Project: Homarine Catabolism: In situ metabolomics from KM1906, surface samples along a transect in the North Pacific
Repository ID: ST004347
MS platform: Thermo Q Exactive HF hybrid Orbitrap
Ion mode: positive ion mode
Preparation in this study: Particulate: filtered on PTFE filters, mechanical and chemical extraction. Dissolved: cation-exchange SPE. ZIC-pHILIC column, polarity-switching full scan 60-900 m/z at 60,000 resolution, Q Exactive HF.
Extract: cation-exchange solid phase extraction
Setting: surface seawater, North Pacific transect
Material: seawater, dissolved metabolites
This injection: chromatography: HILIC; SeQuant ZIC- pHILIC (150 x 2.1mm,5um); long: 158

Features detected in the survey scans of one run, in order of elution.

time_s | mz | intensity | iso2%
775 | 139.050 | 1.6e4 | -
775 | 435.951 | 1.5e4 | -
775 | 122.060 | 1.5e4 | -
777 | 76.076 | 2.3e4 | -
777 | 186.953 | 1.6e4 | -
779 | 357.880 | 1.9e4 | -
779 | 480.862 | 1.8e4 | -
779 | 213.160 | 1.7e4 | -
779 | 124.043 | 1.6e4 | -
779 | 156.077 | 1.6e4 | -
782 | 166.065 | 2.3e4 | -
783 | 296.918 | 2.2e4 | -
783 | 314.886 | 1.9e4 | -
784 | 475.894 | 3.1e4 | -
785 | 171.959 | 1.6e4 | -
786 | 122.007 | 4.6e4 | -
786 | 358.877 | 2.0e4 | -
786 | 404.859 | 1.7e4 | -
786 | 169.086 | 1.6e4 | -
787 | 402.885 | 3.6e4 | -
788 | 353.906 | 2.7e4 | -
788 | 381.881 | 1.6e4 | -
789 | 89.060 | 1.6e4 | -
792 | 137.057 | 4.4e4 | -
792 | 113.046 | 3.2e4 | -
792 | 86.097 | 3.0e4 | -
792 | 97.051 | 2.9e4 | -
792 | 77.039 | 2.5e4 | -
792 | 108.056 | 1.6e4 | -
793 | 234.918 | 9.3e4 | -
793 | 97.040 | 6.4e4 | -
793 | 96.056 | 5.6e4 | -
793 | 85.051 | 5.4e4 | -
793 | 120.056 | 4.4e4 | -
793 | 186.944 | 3.5e4 | -
793 | 178.993 | 2.4e4 | -
793 | 482.837 | 2.1e4 | -
793 | 125.082 | 1.9e4 | -
793 | 128.107 | 1.9e4 | -
793 | 144.081 | 1.6e4 | -
793 | 143.107 | 1.6e4 | -
793 | 135.067 | 1.5e4 | -
793 | 98.061 | 1.5e4 | -
795 | 70.041 | 2.1e4 | -
795 | 97.085 | 1.9e4 | -
795 | 105.070 | 1.6e4 | -
796 | 210.197 | 1.6e4 | -
797 | 274.910 | 2.8e4 | -
798 | 158.118 | 1.5e4 | -
798 | 120.973 | 3.0e4 | -
798 | 178.123 | 1.7e4 | -
799 | 203.956 | 8.1e4 | -
799 | 191.988 | 5.1e4 | -
799 | 344.892 | 2.4e4 | -
799 | 227.558 | 1.5e4 | -
800 | 136.950 | 4.3e4 | -
800 | 213.970 | 2.7e4 | -
800 | 252.046 | 2.0e4 | -
800 | 165.068 | 1.8e4 | -
800 | 191.128 | 1.7e4 | -
800 | 140.107 | 1.7e4 | -
802 | 124.042 | 2.5e4 | -
802 | 277.098 | 2.2e4 | -
803 | 502.881 | 2.7e4 | -
803 | 299.943 | 2.0e4 | -
803 | 73.040 | 1.5e4 | -
804 | 202.933 | 2.1e4 | -
804 | 129.957 | 2.0e4 | -
805 | 469.939 | 5.1e4 | -
805 | 268.893 | 4.3e4 | -
805 | 457.880 | 3.3e4 | -
805 | 315.301 | 1.6e4 | -
805 | 250.892 | 1.6e4 | -
806 | 182.165 | 2.5e4 | -
806 | 212.936 | 1.9e4 | -
806 | 260.981 | 1.8e4 | -
806 | 139.112 | 1.7e4 | -
806 | 124.041 | 1.6e4 | -
806 | 93.070 | 1.5e4 | -
807 | 452.881 | 2.3e4 | -
807 | 416.862 | 1.7e4 | -
807 | 156.077 | 1.7e4 | -
809 | 222.964 | 4.9e4 | -
809 | 321.914 | 2.3e4 | -
810 | 401.887 | 5.7e4 | -
810 | 261.144 | 1.5e4 | -
811 | 399.891 | 6.1e4 | -
811 | 460.855 | 2.0e4 | -
811 | 244.947 | 1.8e4 | -
811 | 154.086 | 1.7e4 | -
812 | 268.947 | 1.9e4 | -
812 | 193.095 | 1.6e4 | -
812 | 363.002 | 1.6e4 | -
813 | 314.147 | 1.7e4 | -
814 | 200.983 | 5.2e4 | -
814 | 218.009 | 2.3e4 | -
814 | 66.035 | 1.7e4 | -
814 | 375.887 | 1.6e4 | -
814 | 334.090 | 1.6e4 | -
814 | 130.958 | 1.6e4 | -
814 | 480.860 | 1.8e4 | -
815 | 476.891 | 2.0e4 | -
815 | 186.912 | 1.8e4 | -
815 | 582.839 | 1.6e4 | -
816 | 304.900 | 3.4e4 | -
816 | 124.041 | 2.1e4 | -
816 | 440.906 | 2.0e4 | -
816 | 393.958 | 1.8e4 | -
817 | 151.097 | 1.9e4 | -
818 | 148.112 | 2.1e4 | -
818 | 195.088 | 1.9e4 | -
818 | 213.160 | 1.6e4 | -
818 | 239.932 | 1.5e4 | -
820 | 473.898 | 2.4e4 | -
821 | 115.076 | 1.8e4 | -
821 | 423.904 | 1.5e4 | -
821 | 249.185 | 1.5e4 | -
821 | 354.940 | 1.5e4 | -
822 | 382.877 | 5.7e4 | -
822 | 392.960 | 2.9e4 | -
823 | 322.910 | 8.1e4 | -
823 | 298.902 | 1.6e4 | -
824 | 220.925 | 6.4e4 | -
825 | 600.850 | 1.5e4 | -
826 | 422.870 | 5.1e4 | -
826 | 398.913 | 2.8e4 | -
826 | 435.951 | 1.8e4 | -
826 | 227.560 | 1.6e4 | -
827 | 474.894 | 8.6e4 | -
827 | 478.866 | 6.3e4 | -
827 | 395.920 | 4.4e4 | -
827 | 397.916 | 4.0e4 | -
827 | 244.933 | 2.2e4 | -
827 | 169.086 | 1.5e4 | -
828 | 242.907 | 2.3e4 | -
828 | 547.916 | 1.8e4 | -
829 | 224.022 | 1.5e4 | -
830 | 164.930 | 5.1e4 | -
830 | 139.112 | 1.6e4 | -
831 | 142.948 | 6.4e4 | -
831 | 390.965 | 3.3e4 | -
831 | 276.921 | 1.8e4 | -
832 | 171.102 | 1.6e4 | -
833 | 194.988 | 2.0e4 | -
833 | 246.005 | 1.8e4 | -
835 | 518.902 | 1.6e4 | -
837 | 420.930 | 2.9e4 | -
837 | 523.908 | 1.7e4 | -
838 | 286.957 | 5.6e4 | -
838 | 60.058 | 3.4e4 | -
838 | 362.994 | 3.1e4 | -
838 | 329.018 | 2.8e4 | -
838 | 366.925 | 1.7e4 | -
838 | 246.099 | 1.5e4 | -
839 | 309.973 | 5.3e4 | -
839 | 387.939 | 3.7e4 | -
839 | 362.929 | 2.1e4 | -
839 | 124.041 | 1.9e4 | -
839 | 289.987 | 1.7e4 | -
840 | 321.967 | 5.2e4 | -
840 | 270.041 | 4.8e4 | -
840 | 542.915 | 4.6e4 | -
840 | 602.882 | 3.9e4 | -
840 | 456.883 | 2.9e4 | -
840 | 364.935 | 2.6e4 | -
840 | 444.003 | 2.1e4 | -
840 | 284.921 | 1.8e4 | -
840 | 422.918 | 1.7e4 | -
841 | 318.939 | 5.0e4 | -
841 | 524.905 | 4.3e4 | -
841 | 313.984 | 3.0e4 | -
841 | 248.961 | 2.8e4 | -
841 | 642.874 | 2.4e4 | -
841 | 323.001 | 2.2e4 | -
841 | 348.050 | 2.2e4 | -
841 | 604.877 | 1.9e4 | -
842 | 465.986 | 4.4e4 | -
842 | 448.959 | 3.5e4 | -
842 | 414.930 | 2.4e4 | -
842 | 461.030 | 2.2e4 | -
842 | 494.017 | 2.1e4 | -
842 | 546.977 | 1.9e4 | -
842 | 444.900 | 1.6e4 | -
843 | 364.028 | 7.8e4 | -
843 | 262.939 | 3.8e4 | -
843 | 247.968 | 3.6e4 | -
843 | 500.891 | 1.6e4 | -
843 | 317.943 | 1.6e4 | -
844 | 308.939 | 5.7e4 | -
844 | 295.973 | 1.8e4 | -
844 | 330.947 | 1.5e4 | -
845 | 442.912 | 1.7e4 | -
845 | 518.902 | 1.6e4 | -
846 | 217.950 | 1.5e4 | -
848 | 202.180 | 1.5e4 | -
848 | 479.863 | 1.9e4 | -
848 | 476.892 | 1.8e4 | -
848 | 159.065 | 1.6e4 | -
849 | 116.082 | 1.8e4 | -
849 | 316.189 | 1.6e4 | -
